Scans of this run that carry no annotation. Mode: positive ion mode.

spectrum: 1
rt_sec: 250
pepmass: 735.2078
mz_array: [718.327, 686.313, 545.218, 523.103, 464.150, 392.119, 391.097, 390.095, 384.072, 376.929, 369.121, 368.114, 363.852, 362.396, 362.180, 282.114, 276.191, 246.103, 235.033, 231.047, 166.879, 160.035]
intensity_array: [986, 1155, 1071, 986, 1014, 1859, 3381, 10000, 986, 1267, 1014, 1887, 1099, 986, 1549, 1127, 958, 1409, 2141, 1381, 1071, 1353]

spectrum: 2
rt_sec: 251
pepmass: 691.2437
mz_array: [689.382, 544.256, 385.083, 376.855, 348.124, 347.147, 347.142, 346.127, 303.134, 301.126, 300.125, 273.137, 272.126, 271.938, 204.065, 203.070, 191.077, 176.090, 175.071, 172.979, 157.076, 128.070]
intensity_array: [801, 890, 836, 997, 1299, 1477, 2029, 10000, 925, 1423, 4839, 1282, 3684, 765, 943, 2634, 1672, 890, 1032, 765, 783, 783]

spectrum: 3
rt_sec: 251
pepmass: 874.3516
mz_array: [531.255, 530.250, 529.247, 529.156, 527.728, 526.760, 526.723, 526.234, 460.721, 418.186, 390.098, 290.144, 280.155, 262.155]
intensity_array: [1327, 4211, 10000, 386, 344, 358, 337, 337, 358, 302, 519, 351, 344, 323]

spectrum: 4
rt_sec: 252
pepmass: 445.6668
mz_array: [420.104, 291.131, 291.072, 283.119, 282.111, 279.023, 278.113, 273.109, 264.024, 217.118, 217.024, 195.986, 186.084, 180.127, 176.082, 176.066, 167.070, 164.824, 152.971, 149.068, 136.009, 129.105]
intensity_array: [4170, 2795, 2512, 2322, 10000, 2559, 2369, 2607, 2703, 2703, 2322, 2703, 2465, 2369, 2654, 4880, 2654, 2512, 2228, 2749, 2559, 5024]

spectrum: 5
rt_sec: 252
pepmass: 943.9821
mz_array: [943.989, 849.196, 791.118, 753.171, 730.621, 687.664, 671.652, 662.312, 598.242, 578.133, 558.007, 546.213, 545.221, 531.252, 530.253, 529.976, 529.249, 529.161, 526.239, 524.524, 390.088, 158.019]
intensity_array: [3979, 3572, 3674, 4592, 4185, 5308, 6123, 4795, 4490, 5410, 6328, 3367, 3774, 4082, 3979, 3774, 9287, 3674, 3469, 3469, 10000, 3979]

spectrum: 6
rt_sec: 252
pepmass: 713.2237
mz_array: [657.164, 636.186, 623.241, 547.204, 545.217, 529.244, 505.975, 454.081, 425.018, 390.092, 370.108, 369.112, 368.113, 355.901, 344.123, 343.119, 322.077, 311.697, 296.918, 271.063, 243.971, 138.053]
intensity_array: [708, 658, 742, 658, 759, 1433, 624, 725, 860, 894, 742, 4282, 10000, 624, 624, 658, 742, 776, 641, 1400, 793, 894]

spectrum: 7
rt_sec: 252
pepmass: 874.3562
mz_array: [733.140, 691.699, 552.258, 552.113, 533.477, 532.259, 531.253, 530.253, 529.251, 526.747, 494.805, 472.090, 441.882, 433.853, 392.030, 390.091, 380.177, 368.101, 325.347, 322.971, 291.143, 261.128]
intensity_array: [508, 508, 435, 487, 414, 891, 1544, 4104, 10000, 974, 529, 508, 435, 560, 529, 1036, 404, 404, 446, 497, 425, 539]

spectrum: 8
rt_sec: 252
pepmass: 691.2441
mz_array: [689.716, 563.223, 529.230, 526.239, 519.241, 420.080, 407.144, 349.234, 348.136, 347.129, 346.125, 302.131, 301.153, 301.130, 300.122, 296.136, 273.129, 272.129, 268.098, 246.915, 203.074, 128.068]
intensity_array: [1564, 1490, 1927, 1527, 1709, 1782, 1964, 1818, 2617, 4146, 7490, 1527, 2036, 2764, 5381, 1746, 3455, 10000, 1709, 1600, 2944, 1564]

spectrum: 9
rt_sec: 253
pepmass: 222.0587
mz_array: [209.015, 205.086, 203.070, 176.055, 162.033, 151.035, 148.088, 143.069, 142.026, 136.002, 117.071, 116.065, 111.123, 105.968]
intensity_array: [3899, 4500, 3999, 3899, 2800, 10000, 4399, 3501, 5200, 2800, 3701, 5898, 2600, 3999]

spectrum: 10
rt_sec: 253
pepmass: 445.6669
mz_array: [420.106, 397.126, 384.093, 315.090, 296.133, 285.130, 284.116, 282.117, 273.106, 271.055, 268.111, 259.114, 247.024, 242.863, 240.173, 176.142, 175.079, 169.815, 169.059, 165.066, 130.089, 129.106]
intensity_array: [2571, 2800, 3257, 2629, 2971, 3086, 3142, 10000, 3657, 2629, 3542, 2629, 2800, 2856, 4114, 2629, 2971, 2686, 3542, 3030, 3657, 2742]

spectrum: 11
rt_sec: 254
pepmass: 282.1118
mz_array: [280.141, 274.824, 209.986, 194.981, 187.076, 185.075, 176.069, 171.978, 168.082, 167.072, 154.064, 151.028, 150.085, 147.986, 140.019, 139.018, 138.053, 124.041, 122.036, 114.948, 96.857, 95.913]
intensity_array: [2803, 4077, 3376, 3057, 2866, 10000, 6499, 2739, 3440, 3120, 4014, 3440, 2866, 2930, 3567, 2866, 3440, 2803, 3503, 3057, 2930, 2930]

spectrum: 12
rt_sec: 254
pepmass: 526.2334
mz_array: [452.247, 434.163, 433.674, 401.146, 373.159, 296.141, 284.932, 282.120, 268.114, 263.157, 262.154, 262.086, 240.172, 209.989, 185.080, 184.041, 183.044, 167.064, 157.038, 155.016, 129.102, 112.075]
intensity_array: [1418, 1467, 1198, 1076, 1223, 1247, 1247, 1321, 1100, 2396, 10000, 2739, 1833, 1052, 1394, 1198, 1247, 1198, 1223, 1149, 2347, 1345]

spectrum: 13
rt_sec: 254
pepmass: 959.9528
mz_array: [920.062, 820.130, 780.490, 750.055, 668.133, 658.216, 639.997, 551.229, 531.255, 531.218, 530.248, 529.246, 456.242, 390.106, 310.076, 296.137, 292.095, 289.936, 262.151, 241.933, 240.175, 227.110]
intensity_array: [4673, 4783, 5220, 4131, 4348, 4673, 4456, 5327, 4021, 4673, 10000, 10000, 4131, 5000, 4565, 4565, 4238, 6304, 5220, 4131, 4456, 4456]

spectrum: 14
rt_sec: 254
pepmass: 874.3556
mz_array: [746.136, 638.166, 636.201, 617.046, 568.194, 567.241, 555.218, 553.231, 551.210, 534.241, 531.231, 530.250, 529.300, 529.246, 453.144, 375.434, 355.202, 354.782, 292.065, 288.139, 284.123, 107.963]
intensity_array: [2168, 1823, 1576, 1774, 1823, 2266, 3350, 1774, 3203, 1576, 1921, 5566, 2217, 10000, 2118, 1823, 1576, 1921, 2168, 1576, 1871, 1675]

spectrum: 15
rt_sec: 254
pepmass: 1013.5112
mz_array: [970.268, 881.340, 843.093, 837.054, 828.003, 814.997, 777.124, 702.872, 610.158, 530.271, 529.238, 528.872, 508.265, 508.144, 507.270, 459.923, 406.317, 397.178, 390.102, 240.171, 240.126, 112.086]
intensity_array: [2482, 2908, 2554, 2766, 2908, 2625, 2695, 3049, 3120, 4822, 6523, 2554, 4822, 3333, 7729, 2554, 2837, 2908, 2908, 10000, 2766, 2908]

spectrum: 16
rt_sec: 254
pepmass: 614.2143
mz_array: [567.197, 545.120, 531.246, 531.214, 530.243, 529.312, 529.244, 504.034, 499.117, 490.978, 487.527, 462.064, 444.081, 443.704, 429.956, 318.128, 300.126, 277.088, 262.149, 218.080, 156.913, 144.987]
intensity_array: [4189, 3523, 4666, 3142, 10000, 2856, 9521, 3618, 4285, 4380, 3904, 3618, 3428, 3809, 3428, 3428, 3237, 4189, 6665, 4951, 6665, 3999]

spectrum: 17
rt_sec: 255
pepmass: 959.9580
mz_array: [947.600, 900.325, 858.990, 856.002, 723.874, 701.000, 685.583, 679.177, 650.071, 626.061, 612.141, 551.318, 551.219, 529.251, 526.239, 473.916, 441.167, 418.186, 406.991, 394.011, 277.874, 173.070]
intensity_array: [2500, 2644, 3142, 2856, 2715, 2856, 2930, 2786, 3857, 3286, 3215, 3501, 3713, 10000, 4214, 2786, 3142, 3643, 2500, 2428, 2428, 3071]

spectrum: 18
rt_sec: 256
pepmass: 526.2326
mz_array: [495.154, 434.126, 386.306, 361.967, 314.684, 310.945, 307.104, 296.130, 282.117, 276.118, 263.157, 263.103, 262.153, 262.089, 240.171, 223.135, 194.968, 185.080, 155.023, 139.027, 112.080, 111.098]
intensity_array: [1818, 1818, 2164, 1948, 1904, 1818, 2035, 2554, 3896, 2035, 3118, 2986, 7231, 10000, 5757, 2338, 1775, 1948, 3291, 2380, 2986, 2251]

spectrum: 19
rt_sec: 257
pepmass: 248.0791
mz_array: [236.990, 223.040, 220.016, 219.013, 218.072, 205.026, 204.039, 203.053, 203.008, 202.977, 187.087, 185.008, 176.037, 175.056, 175.016, 149.061, 147.055, 131.060, 126.839, 119.063, 102.913, 95.112]
intensity_array: [2983, 2903, 3792, 4517, 4114, 3547, 3547, 2339, 3628, 4033, 1049, 3064, 2258, 2903, 3872, 3225, 7983, 3386, 2178, 10000, 3386, 1936]

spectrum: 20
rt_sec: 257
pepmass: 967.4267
mz_array: [545.204, 532.251, 531.245, 530.250, 529.247, 526.726, 461.181, 263.177, 262.146]
intensity_array: [307, 381, 1100, 3167, 10000, 491, 1560, 326, 307]

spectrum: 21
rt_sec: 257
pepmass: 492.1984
mz_array: [451.162, 433.161, 418.674, 416.145, 408.165, 317.941, 296.125, 282.117, 273.108, 246.121, 240.176, 230.036, 223.040, 222.173, 205.029, 188.093, 187.019, 167.067, 129.100, 121.080, 112.079, 110.064]
intensity_array: [2421, 2947, 2527, 2561, 2316, 1965, 2842, 10000, 3438, 2070, 6455, 2737, 2598, 2070, 3018, 1965, 1930, 2070, 2737, 2070, 6245, 1895]

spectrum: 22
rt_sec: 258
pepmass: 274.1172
mz_array: [262.133, 262.058, 246.000, 240.169, 239.069, 234.070, 224.082, 213.058, 201.107, 198.101, 195.096, 187.038, 183.039, 180.926, 173.862, 168.085, 147.057, 146.986, 121.078, 120.059, 119.061, 112.075]
intensity_array: [2241, 2759, 3965, 3794, 3535, 4224, 2328, 3276, 6206, 4138, 4312, 2585, 3103, 3965, 4915, 4053, 8447, 3706, 4138, 3794, 10000, 4312]

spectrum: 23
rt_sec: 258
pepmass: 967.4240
mz_array: [532.253, 531.249, 530.252, 529.248, 527.246, 526.749, 526.232, 492.712, 483.171, 461.179]
intensity_array: [455, 1028, 2959, 10000, 388, 318, 508, 336, 327, 481]

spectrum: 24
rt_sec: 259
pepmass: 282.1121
mz_array: [279.093, 278.133, 276.111, 267.096, 204.039, 185.077, 184.055, 183.062, 176.100, 176.075, 175.018, 167.071, 166.066, 158.065, 148.054, 147.986, 147.097, 147.055, 140.027, 131.042, 129.027, 120.027]
intensity_array: [5898, 5298, 5200, 5498, 5698, 10000, 9102, 6299, 4900, 5498, 8398, 8599, 4900, 5000, 5298, 4900, 5000, 7002, 5298, 5000, 5498, 5298]

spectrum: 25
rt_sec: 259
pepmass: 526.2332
mz_array: [524.598, 519.945, 404.158, 307.110, 306.119, 291.137, 290.145, 282.114, 273.110, 263.156, 262.153, 262.090, 241.163, 240.172, 240.110, 229.109, 185.075, 184.042, 155.020, 141.041, 112.079, 100.892]
intensity_array: [770, 745, 693, 1014, 988, 1104, 1091, 1130, 770, 1040, 10000, 1335, 988, 3376, 693, 693, 847, 745, 1631, 847, 1617, 745]

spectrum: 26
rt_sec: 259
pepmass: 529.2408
mz_array: [529.247, 527.734, 527.514, 527.230, 526.730, 439.810, 419.889, 341.754, 340.019, 318.159, 318.051, 290.155, 283.109, 282.117, 278.119, 263.160, 262.154, 262.088, 246.125, 165.030, 152.984, 149.075]
intensity_array: [10000, 209, 266, 375, 442, 223, 247, 280, 218, 233, 209, 347, 247, 237, 204, 575, 2815, 404, 209, 242, 214, 209]

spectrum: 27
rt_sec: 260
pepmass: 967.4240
mz_array: [941.173, 765.451, 734.521, 716.168, 630.647, 532.257, 531.252, 530.251, 529.249, 527.551, 521.975, 509.338, 492.205, 485.183, 479.789, 461.183, 314.117, 290.146, 263.155, 262.155, 240.107, 176.060]
intensity_array: [679, 464, 619, 524, 536, 893, 893, 3857, 10000, 452, 595, 476, 500, 452, 488, 1119, 524, 440, 750, 547, 524, 512]

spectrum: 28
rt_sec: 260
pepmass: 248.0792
mz_array: [246.209, 241.046, 239.028, 219.010, 208.992, 205.252, 193.033, 186.008, 178.004, 175.074, 175.013, 170.096, 168.085, 168.007, 165.986, 158.105, 148.059, 147.054, 138.985, 121.073, 120.085, 119.059]
intensity_array: [1837, 1632, 2245, 2603, 2551, 2194, 2705, 1786, 2397, 1990, 1990, 2041, 1735, 1837, 2194, 1683, 1735, 10000, 2296, 1938, 2142, 4644]

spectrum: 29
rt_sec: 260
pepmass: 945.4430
mz_array: [943.337, 723.285, 722.724, 645.685, 552.225, 529.258, 529.166, 508.269, 507.262, 505.143, 484.168, 483.165, 335.100, 266.156, 247.134, 241.114, 240.173, 240.143, 240.108, 239.938, 221.039, 155.017]
intensity_array: [2207, 1605, 2040, 1740, 1639, 3579, 1672, 5352, 4414, 3245, 2676, 4448, 1873, 1605, 1907, 4382, 10000, 1772, 1907, 2007, 1672, 2842]

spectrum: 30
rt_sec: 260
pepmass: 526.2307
mz_array: [512.244, 499.127, 486.293, 483.033, 446.219, 418.019, 338.132, 314.109, 303.099, 262.151, 262.085, 246.124, 233.130, 229.028, 223.040, 216.037, 193.033, 176.044, 167.062, 133.836, 130.112, 113.078]
intensity_array: [1907, 2230, 1511, 1511, 1763, 1798, 1907, 1691, 1547, 10000, 2661, 1798, 1439, 2734, 1835, 2014, 1907, 2158, 2051, 1907, 1835, 1511]

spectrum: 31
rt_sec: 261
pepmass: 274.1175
mz_array: [255.072, 247.122, 216.098, 209.049, 199.080, 192.061, 189.044, 176.962, 175.132, 175.046, 149.063, 148.057, 147.056, 132.081, 131.063, 121.075, 121.027, 120.975, 119.062, 103.055, 99.101, 98.060]
intensity_array: [1683, 1750, 1313, 1346, 1750, 1750, 1313, 1279, 2189, 1718, 1179, 1414, 10000, 1279, 1886, 1212, 1246, 1145, 4343, 2323, 1616, 1010]

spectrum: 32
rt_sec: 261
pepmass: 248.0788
mz_array: [241.052, 223.034, 219.010, 208.027, 203.017, 186.024, 184.999, 183.002, 179.041, 175.025, 157.010, 148.061, 147.057, 146.940, 145.018, 121.076, 121.060, 119.062, 111.018, 109.041, 108.010, 102.051]
intensity_array: [1477, 1932, 1591, 1515, 2084, 1666, 1628, 1780, 1477, 1553, 1515, 2615, 5229, 1780, 1970, 1704, 1515, 10000, 1666, 2197, 2046, 2311]

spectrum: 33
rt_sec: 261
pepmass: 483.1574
mz_array: [483.160, 448.775, 418.467, 373.321, 336.101, 335.097, 311.388, 290.757, 268.111, 267.047, 261.096, 242.091, 218.063, 210.050, 200.060, 187.045, 180.886, 160.178, 147.060, 131.063, 121.073, 107.008]
intensity_array: [4219, 2925, 2788, 2925, 2722, 10000, 2925, 2993, 2380, 3264, 2788, 2449, 2449, 2380, 2925, 4490, 2788, 3198, 5171, 2788, 3606, 2722]

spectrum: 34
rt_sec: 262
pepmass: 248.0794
mz_array: [227.026, 221.027, 203.020, 201.031, 190.055, 181.031, 177.073, 175.050, 170.959, 167.989, 164.926, 160.998, 157.002, 148.061, 147.056, 146.085, 132.065, 132.044, 128.007, 122.076, 121.078, 119.061]
intensity_array: [2439, 1586, 2357, 2155, 2073, 1788, 1423, 1788, 1382, 1464, 1464, 1666, 3416, 2032, 5405, 1544, 2073, 1708, 2399, 1666, 1626, 10000]

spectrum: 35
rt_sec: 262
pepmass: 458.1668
mz_array: [431.117, 330.080, 314.113, 313.121, 296.096, 268.109, 246.124, 224.047, 216.043, 215.051, 190.041, 188.070, 176.047, 175.050, 171.058, 147.126, 147.065, 147.046, 141.983, 121.077, 119.063, 110.066]
intensity_array: [1831, 1575, 10000, 2856, 1611, 9814, 3259, 1611, 1758, 3406, 1831, 8608, 1501, 4431, 5386, 1501, 3333, 1501, 2197, 1794, 1831, 1794]

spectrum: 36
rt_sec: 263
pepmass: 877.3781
mz_array: [728.165, 673.712, 573.006, 551.127, 549.549, 541.118, 532.229, 529.258, 503.038, 492.992, 450.121, 432.043, 394.877, 367.998, 367.250, 275.136, 274.120, 247.132, 246.126, 246.062, 245.139, 120.988]
intensity_array: [3120, 3040, 2881, 3040, 2800, 2720, 3760, 2800, 2959, 2720, 3521, 4319, 3040, 3440, 3201, 3040, 2800, 3120, 10000, 3521, 3601, 3279]

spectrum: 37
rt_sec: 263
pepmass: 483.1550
mz_array: [481.320, 481.233, 422.258, 369.095, 359.194, 358.806, 350.120, 336.104, 335.097, 333.119, 302.075, 301.176, 292.082, 272.976, 257.142, 245.061, 200.053, 199.055, 188.047, 187.040, 171.198, 157.010]
intensity_array: [2255, 1792, 2485, 1908, 1619, 2023, 1849, 2544, 10000, 2081, 2659, 2139, 1965, 1849, 2369, 2255, 1676, 2600, 2023, 1908, 2600, 3757]

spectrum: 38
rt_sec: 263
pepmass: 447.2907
mz_array: [447.294, 405.007, 357.220, 355.908, 355.034, 305.130, 244.152, 240.944, 232.123, 188.049, 164.865, 125.103, 121.062]
intensity_array: [10000, 1265, 790, 2056, 553, 1383, 1067, 1858, 1581, 751, 1581, 870, 1740]

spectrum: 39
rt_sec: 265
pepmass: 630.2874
mz_array: [630.279, 627.327, 582.779, 516.790, 507.453, 492.214, 491.210, 448.175, 447.211, 428.097, 352.380, 345.132, 335.104, 318.199, 308.906, 308.151, 307.144, 239.993, 188.092, 155.086, 128.045, 121.066]
intensity_array: [3333, 3921, 4314, 3137, 4314, 3823, 6079, 3530, 3628, 3040, 4707, 3628, 4902, 3137, 3137, 5488, 5098, 3726, 4019, 3823, 3040, 10000]

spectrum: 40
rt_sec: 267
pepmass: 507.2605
mz_array: [505.379, 505.284, 408.808, 382.840, 369.959, 361.188, 343.020, 330.899, 327.879, 245.865, 243.974, 241.160, 240.110, 231.144, 224.132, 157.085, 155.015, 131.870, 130.084, 129.101, 126.024, 112.078]
intensity_array: [2642, 2264, 2642, 2705, 2390, 2830, 2452, 2390, 3081, 2452, 2264, 2515, 2264, 2452, 3145, 2390, 10000, 2390, 2264, 2705, 2390, 3020]

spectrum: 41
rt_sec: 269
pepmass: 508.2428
mz_array: [481.254, 474.813, 364.923, 350.935, 301.811, 277.267, 268.199, 256.995, 241.158, 241.113, 240.103, 207.029, 184.040, 173.101, 173.073, 168.958, 155.020, 139.022, 132.078, 129.106, 121.069, 112.079]
intensity_array: [3999, 4106, 5156, 4526, 3789, 3579, 4736, 4526, 8633, 3579, 7051, 4526, 8213, 3579, 4841, 5474, 6104, 3894, 5156, 4736, 5474, 10000]

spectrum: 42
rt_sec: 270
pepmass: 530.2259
mz_array: [530.232, 527.970, 515.204, 449.938, 446.167, 428.867, 413.979, 397.439, 383.985, 366.906, 357.242, 344.976, 315.044, 265.286, 262.048, 242.150, 236.173, 231.083, 227.104, 133.087, 115.844, 95.015]
intensity_array: [9663, 4321, 3474, 2373, 2542, 847, 3474, 2795, 1356, 2542, 2373, 4407, 3728, 1017, 1694, 2288, 2627, 4575, 2712, 3052, 2966, 10000]

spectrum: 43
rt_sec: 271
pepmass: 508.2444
mz_array: [398.011, 328.127, 267.131, 260.122, 243.157, 242.171, 242.103, 241.159, 241.111, 240.112, 221.965, 184.050, 156.020, 156.006, 155.018, 145.851, 136.900, 131.042, 130.090, 129.097, 121.064, 112.077]
intensity_array: [4260, 3704, 3704, 5557, 4075, 4629, 4075, 7686, 3889, 6665, 4075, 3704, 5649, 4443, 6206, 5649, 4629, 3889, 10000, 3796, 4814, 5278]

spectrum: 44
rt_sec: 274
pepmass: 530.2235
mz_array: [530.231, 502.899, 489.709, 466.885, 464.128, 444.727, 430.303, 422.879, 394.837, 392.760, 366.804, 366.183, 341.231, 333.809, 329.224, 318.249, 265.922, 264.189, 264.143, 263.136, 230.902, 140.144]
intensity_array: [10000, 1265, 1445, 1326, 1868, 3252, 2289, 2410, 1385, 2350, 2710, 1927, 1445, 2289, 1566, 2108, 964, 2048, 2410, 2590, 3013, 2169]

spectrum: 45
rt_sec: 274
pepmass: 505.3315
mz_array: [505.331, 423.161, 374.806, 367.139, 357.359, 332.867, 320.850, 316.667, 293.764, 292.003, 248.952, 242.150, 241.153, 240.106, 238.177, 224.125, 199.049, 198.053, 155.019, 134.995, 130.091, 112.076]
intensity_array: [8267, 1111, 982, 1292, 1447, 1085, 1215, 1215, 1137, 1318, 956, 1060, 10000, 1292, 1137, 1033, 1240, 982, 2791, 1111, 2583, 2196]

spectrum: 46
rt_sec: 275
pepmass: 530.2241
mz_array: [530.228, 492.571, 449.170, 441.137, 433.964, 415.110, 366.929, 327.072, 308.011, 307.135, 291.133, 280.091, 277.112, 275.157, 273.936, 264.153, 263.137, 262.086, 245.092, 220.932, 155.021, 124.125]
intensity_array: [10000, 3430, 2151, 1686, 2267, 2673, 2559, 1570, 2384, 930, 1976, 2617, 2325, 2094, 1570, 2732, 4128, 2908, 2151, 3081, 2673, 2441]

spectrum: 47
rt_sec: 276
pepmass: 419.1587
mz_array: [419.161, 417.262, 383.354, 326.842, 315.867, 285.117, 282.886, 269.135, 262.087, 240.101, 222.945, 191.085, 176.811]
intensity_array: [10000, 5073, 2463, 7100, 2319, 3044, 7393, 4639, 9565, 6665, 5073, 2898, 4639]

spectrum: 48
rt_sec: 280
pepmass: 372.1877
mz_array: [354.883, 267.111, 266.140, 265.147, 259.910, 223.986, 219.087, 203.913, 203.030, 187.918, 122.072, 121.067]
intensity_array: [3608, 3093, 4124, 4949, 4226, 4536, 4846, 2474, 2371, 6289, 3506, 10000]

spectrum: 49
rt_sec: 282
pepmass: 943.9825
mz_array: [943.987, 908.765, 788.210, 769.729, 749.865, 706.713, 700.720, 686.766, 571.786, 568.896, 560.181, 543.987, 538.833, 517.971, 515.180, 499.184, 497.429, 490.815, 431.786, 430.864, 298.058, 151.006]
intensity_array: [10000, 3845, 3269, 3655, 2886, 2693, 2404, 3364, 3462, 2500, 2693, 2788, 3076, 3943, 3174, 2886, 2788, 4519, 2693, 2981, 3750, 2693]

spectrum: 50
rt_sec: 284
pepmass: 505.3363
mz_array: [505.329, 503.613, 503.326, 503.283, 503.167, 501.521, 432.013, 411.339, 394.050, 391.160, 383.116, 370.893, 364.877, 347.150, 291.042, 273.031, 258.884, 254.906, 250.181, 179.894, 136.074, 121.064]
intensity_array: [5591, 2151, 10000, 4194, 2043, 3010, 3010, 5269, 3655, 3333, 3118, 3765, 3872, 5698, 4517, 3765, 3118, 4409, 3333, 538, 3872, 5376]

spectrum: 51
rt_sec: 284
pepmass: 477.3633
mz_array: [389.874, 357.998, 352.884, 338.069, 319.205, 315.037, 306.814, 288.923, 251.182, 250.871, 250.179, 250.118, 242.829, 230.116, 209.076, 179.934, 138.971, 132.081]
intensity_array: [1490, 1731, 2019, 1587, 2163, 817, 1490, 1827, 4182, 481, 10000, 2019, 2260, 1443, 1827, 2500, 1682, 2739]

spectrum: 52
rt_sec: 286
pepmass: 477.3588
mz_array: [475.252, 374.814, 369.163, 359.243, 326.205, 263.810, 252.192, 251.182, 250.282, 250.179, 250.081, 249.144, 216.865, 166.086, 161.916]
intensity_array: [1339, 502, 1589, 1298, 1758, 1339, 2218, 2260, 753, 10000, 1589, 1255, 1506, 1841, 1298]

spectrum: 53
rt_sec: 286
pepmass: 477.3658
mz_array: [435.181, 427.126, 396.996, 389.246, 371.961, 323.240, 281.112, 271.164, 253.131, 252.179, 251.222, 251.177, 250.216, 250.182, 236.969, 232.869, 224.965, 216.901, 207.803, 189.784, 135.917, 106.058]
intensity_array: [1500, 1036, 964, 1250, 964, 1036, 1357, 1143, 714, 1500, 1322, 1750, 1500, 10000, 1000, 1500, 1428, 1500, 571, 1285, 1179, 1036]

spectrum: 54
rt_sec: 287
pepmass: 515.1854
mz_array: [515.183, 513.322, 495.137, 486.451, 455.194, 453.132, 447.292, 341.257, 340.135, 325.089, 278.867, 269.149, 268.186, 258.082, 257.095, 221.116, 161.135, 149.020, 143.015, 124.121, 123.006, 121.067]
intensity_array: [9722, 4075, 2686, 3611, 3425, 3240, 2686, 4167, 4167, 4814, 3147, 4260, 2407, 3333, 10000, 3611, 5835, 3147, 2964, 4167, 2964, 3518]

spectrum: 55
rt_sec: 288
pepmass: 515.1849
mz_array: [515.192, 513.290, 499.447, 465.162, 399.984, 384.115, 379.441, 353.139, 340.128, 315.334, 301.093, 292.906, 290.092, 279.097, 277.099, 258.933, 257.090, 241.114, 231.953, 167.112, 143.018, 132.051]
intensity_array: [10000, 1991, 1573, 1389, 2084, 1528, 1713, 1666, 3611, 2130, 1482, 1482, 1389, 1898, 1991, 2037, 4722, 1759, 1389, 2037, 2500, 2222]

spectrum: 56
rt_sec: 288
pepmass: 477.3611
mz_array: [423.686, 394.241, 373.113, 339.106, 326.137, 267.096, 265.903, 252.185, 251.181, 250.178, 246.959, 184.086, 179.817, 172.061, 170.119, 166.140, 149.022, 137.161, 131.006, 120.064, 108.050, 103.030]
intensity_array: [1070, 701, 627, 701, 646, 572, 701, 1790, 2769, 10000, 627, 646, 738, 554, 886, 1015, 664, 480, 609, 572, 922, 682]

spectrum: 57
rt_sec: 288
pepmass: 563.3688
mz_array: [557.974, 547.521, 544.326, 538.759, 521.002, 513.281, 491.790, 462.163, 421.215, 389.242, 371.412, 368.789, 344.855, 340.919, 340.111, 335.108, 333.238, 318.100, 297.972, 230.932, 117.090, 107.973]
intensity_array: [6849, 7776, 8151, 6480, 8888, 5372, 5740, 6849, 7408, 10000, 6480, 8888, 7592, 9816, 6849, 6296, 6849, 6296, 9447, 5924, 7224, 7408]

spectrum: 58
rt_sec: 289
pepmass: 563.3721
mz_array: [563.376, 561.364, 553.550, 513.213, 454.425, 392.227, 378.855, 369.232, 357.882, 350.947, 342.122, 335.218, 307.080, 290.699, 279.982, 250.178, 242.872, 229.845, 226.966, 212.970, 189.877, 174.998]
intensity_array: [10000, 364, 372, 416, 468, 346, 338, 433, 416, 459, 381, 433, 424, 355, 346, 519, 329, 329, 329, 364, 390, 416]

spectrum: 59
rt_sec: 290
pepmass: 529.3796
mz_array: [482.390, 482.229, 446.135, 390.181, 370.791, 352.855, 343.274, 342.268, 281.209, 254.208, 250.188, 228.856, 212.158, 204.975, 171.073, 156.136, 142.152, 141.149, 140.147, 124.123, 121.069, 111.919]
intensity_array: [6216, 3513, 3784, 4685, 3242, 3423, 6484, 5674, 4504, 3333, 4143, 4233, 3154, 4685, 5044, 3604, 3333, 6758, 10000, 3784, 3604, 4324]

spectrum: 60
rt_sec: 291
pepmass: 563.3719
mz_array: [563.378, 531.076, 503.913, 487.813, 465.068, 455.843, 438.842, 430.171, 400.234, 396.674, 384.899, 352.933, 346.898, 345.262, 339.260, 331.225, 322.917, 269.230, 200.148, 196.898, 158.969, 103.040]
intensity_array: [10000, 258, 311, 246, 270, 311, 293, 329, 293, 270, 282, 305, 299, 288, 346, 299, 258, 311, 258, 246, 340, 252]

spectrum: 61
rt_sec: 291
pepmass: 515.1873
mz_array: [515.194, 489.542, 488.397, 466.339, 462.706, 452.916, 342.144, 341.133, 328.961, 323.121, 288.917, 282.803, 259.086, 258.094, 257.087, 250.096, 249.156, 243.120, 204.878, 164.895, 132.083, 127.078]
intensity_array: [10000, 1000, 1086, 1371, 1686, 943, 1028, 1458, 1229, 1143, 1229, 1057, 1086, 1743, 3428, 1285, 1371, 1229, 1229, 1171, 1200, 1571]

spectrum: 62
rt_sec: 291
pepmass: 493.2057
mz_array: [423.231, 380.053, 366.911, 365.144, 352.993, 333.998, 311.115, 268.187, 265.180, 260.909, 250.181, 250.140, 240.916, 237.978, 220.941, 211.110, 184.045, 182.953, 158.924, 156.017, 155.019, 122.069]
intensity_array: [6411, 4456, 4131, 4131, 5327, 4021, 8262, 3804, 4021, 4021, 10000, 4131, 4456, 5435, 4890, 4565, 4021, 5327, 4456, 5327, 9565, 5220]

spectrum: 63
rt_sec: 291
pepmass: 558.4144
mz_array: [547.469, 539.096, 511.298, 483.313, 408.845, 346.906, 343.105, 335.218, 333.711, 333.158, 331.877, 331.192, 292.909, 284.150, 268.189, 258.222, 220.929, 216.830, 189.077, 175.137, 173.023, 129.989]
intensity_array: [3608, 2578, 3196, 2474, 2578, 4124, 2474, 3813, 4639, 3608, 4434, 4226, 4331, 4741, 2886, 4331, 3196, 4226, 3401, 10000, 3401, 4226]

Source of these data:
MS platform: maXis
Run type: standard
Method: Bruker maXis qTOF, positive ESI, C18 reversed phase LC-MS/MS
Material: natural product library compound MLS001140519
Dataset: NIH Natural Products Library
